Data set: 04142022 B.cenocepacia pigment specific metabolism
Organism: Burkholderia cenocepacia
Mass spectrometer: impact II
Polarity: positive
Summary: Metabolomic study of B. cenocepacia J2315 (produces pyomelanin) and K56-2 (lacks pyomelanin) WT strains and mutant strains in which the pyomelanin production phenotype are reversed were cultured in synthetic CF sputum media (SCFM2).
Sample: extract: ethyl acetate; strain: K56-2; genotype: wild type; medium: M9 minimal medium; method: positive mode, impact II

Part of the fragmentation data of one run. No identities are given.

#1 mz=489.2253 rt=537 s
(83.0486, 4), (105.0694, 100), (106.0729, 12), (119.0487, 11), (121.0642, 4), (129.0529, 2), (249.1127, 9), (369.1676, 3), (489.2275, 5)

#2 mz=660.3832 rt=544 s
(69.0331, 3), (85.0282, 2), (93.0693, 4), (105.0694, 100), (106.0728, 7), (111.0439, 3), (119.0487, 3), (121.0642, 48), (122.0687, 3), (129.0542, 9), (147.0645, 8), (157.1455, 2), (244.2136, 7), (267.1225, 15), (387.1794, 36), (388.1825, 8)

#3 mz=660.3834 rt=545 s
(69.0328, 3), (85.0278, 2), (93.0694, 4), (105.0692, 100), (106.0727, 8), (111.0436, 4), (119.0488, 3), (121.0643, 46), (122.0674, 4), (129.0540, 9), (147.0646, 9), (157.1454, 2), (244.2140, 7), (267.1220, 15), (268.1245, 2), (281.1009, 2), (387.1793, 39), (388.1825, 8)

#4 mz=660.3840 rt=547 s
(69.0332, 3), (93.0693, 3), (105.0693, 100), (106.0729, 8), (111.0438, 4), (119.0485, 3), (121.0642, 45), (122.0677, 3), (129.0542, 8), (147.0650, 9), (157.1456, 2), (244.2142, 6), (267.1224, 15), (268.1257, 2), (387.1795, 39), (388.1834, 9)

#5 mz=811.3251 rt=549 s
(409.1614, 100), (410.1658, 21), (411.1681, 3), (425.1533, 41), (426.1560, 10)

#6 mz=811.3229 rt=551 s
(409.1618, 100), (410.1653, 22), (411.1684, 3), (425.1483, 52), (426.1560, 11), (427.1388, 3)

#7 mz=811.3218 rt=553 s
(409.1619, 100), (410.1653, 24), (411.1693, 3), (425.1497, 62), (426.1438, 12), (427.1368, 4)

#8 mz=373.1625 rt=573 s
(119.0490, 100), (208.1423, 17), (209.1279, 70), (218.1288, 22), (237.1108, 14), (275.1749, 31), (292.2024, 57), (293.1864, 23), (302.1851, 56)

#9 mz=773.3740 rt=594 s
(119.0483, 8), (175.0153, 11), (231.0772, 8), (267.1223, 7), (275.0672, 6), (331.1299, 100), (332.1338, 17), (387.1923, 95), (388.1962, 19), (389.2000, 2), (773.3759, 5)

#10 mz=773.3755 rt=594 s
(83.0488, 3), (119.0493, 7), (175.0152, 12), (231.0775, 8), (267.1218, 5), (275.0680, 8), (331.1303, 100), (332.1338, 14), (387.1922, 74), (388.1956, 16), (773.3760, 3)

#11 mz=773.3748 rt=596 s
(83.0484, 2), (101.0593, 3), (119.0485, 8), (175.0148, 12), (231.0772, 9), (267.1225, 5), (275.0672, 8), (331.1302, 100), (332.1338, 15), (387.1924, 90), (388.1957, 20), (389.1989, 3), (773.3755, 5)

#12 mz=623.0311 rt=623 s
(269.9360, 17), (289.9429, 15), (331.9535, 25), (351.9596, 14), (393.9701, 40), (413.9758, 25), (415.9708, 24), (455.9873, 24), (475.9943, 31), (477.9895, 43), (540.0069, 93), (558.0156, 34), (623.0299, 100)

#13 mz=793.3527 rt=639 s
(379.1517, 71), (380.1537, 16), (437.1931, 100), (438.1967, 26), (439.1984, 4)

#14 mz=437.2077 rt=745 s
(149.0230, 10), (167.9964, 9), (177.0012, 10), (186.0079, 12), (195.0127, 21), (204.9804, 18), (217.0527, 16), (222.9912, 15), (235.0621, 12), (251.0757, 9), (261.0428, 40), (270.1011, 10), (279.0541, 31), (279.1060, 19), (297.0648, 23), (298.1316, 36), (307.1373, 53), (437.2076, 100)

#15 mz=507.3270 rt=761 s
(105.0703, 8), (138.0495, 9), (155.0675, 5), (171.0634, 6), (353.3060, 21), (507.3291, 100)

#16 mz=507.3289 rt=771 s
(105.0697, 76), (106.0737, 12), (119.0489, 15), (155.0672, 3), (171.0621, 3), (265.1068, 3), (353.3052, 13), (507.3281, 100)

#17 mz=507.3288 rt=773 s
(105.0698, 94), (106.0733, 13), (111.0433, 3), (119.0494, 16), (129.0544, 3), (171.0624, 4), (353.3055, 15), (421.2187, 4), (507.3295, 100)

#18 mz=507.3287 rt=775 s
(105.0696, 100), (106.0732, 19), (111.0419, 5), (119.0491, 19), (127.0361, 3), (155.0686, 3), (171.0624, 5), (265.1044, 3), (353.3044, 13), (507.3288, 92)

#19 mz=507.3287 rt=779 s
(105.0697, 84), (106.0728, 13), (119.0490, 14), (171.0630, 5), (353.3062, 8), (507.3285, 100)

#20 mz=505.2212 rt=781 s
(105.0699, 100), (106.0733, 7), (119.0493, 18), (505.2203, 5)

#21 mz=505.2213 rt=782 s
(105.0698, 100), (106.0733, 11), (119.0487, 19), (265.1081, 5)

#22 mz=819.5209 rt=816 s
(118.0686, 46), (123.1171, 8), (200.1459, 9), (283.2640, 5), (318.1744, 5), (340.3217, 100), (341.3262, 18), (739.5631, 33), (740.5685, 13), (819.5206, 86)

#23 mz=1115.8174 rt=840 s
(340.3209, 16), (341.3248, 3), (540.4253, 100), (541.4286, 30), (542.4313, 5)

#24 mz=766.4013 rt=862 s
(122.0581, 5), (127.1123, 6), (164.1050, 8), (178.1213, 6), (179.1264, 6), (212.1992, 6), (220.1678, 5), (234.1835, 18), (250.1767, 12), (265.1889, 16), (379.1218, 6), (526.1929, 9), (527.1944, 6), (766.3991, 100)

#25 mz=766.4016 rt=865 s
(164.1046, 10), (178.1203, 7), (179.1283, 9), (192.1364, 5), (212.2002, 7), (234.1828, 19), (250.1780, 9), (265.1884, 20), (266.1884, 8), (335.1169, 9), (379.1170, 6), (526.1918, 9), (766.4000, 100)

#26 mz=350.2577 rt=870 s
(112.0289, 23), (131.0017, 43), (239.2375, 17), (295.1947, 24), (313.2045, 25), (350.2575, 100)

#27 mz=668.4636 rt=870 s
(142.0264, 100), (163.1487, 5), (650.4528, 53), (651.4561, 21), (668.4648, 42)

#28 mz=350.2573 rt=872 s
(81.0697, 13), (112.0275, 17), (131.0019, 41), (231.1434, 13), (239.2370, 19), (295.1950, 18), (313.2044, 14), (313.2719, 20), (350.2575, 100)

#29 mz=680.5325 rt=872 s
(231.1434, 3), (350.2580, 15), (350.7598, 6), (353.2663, 100), (354.2700, 12), (515.3947, 8), (515.8975, 5)

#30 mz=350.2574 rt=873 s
(95.0863, 14), (112.0278, 23), (131.0015, 35), (231.1425, 12), (239.2360, 13), (295.1939, 22), (313.2726, 21), (350.2563, 100)
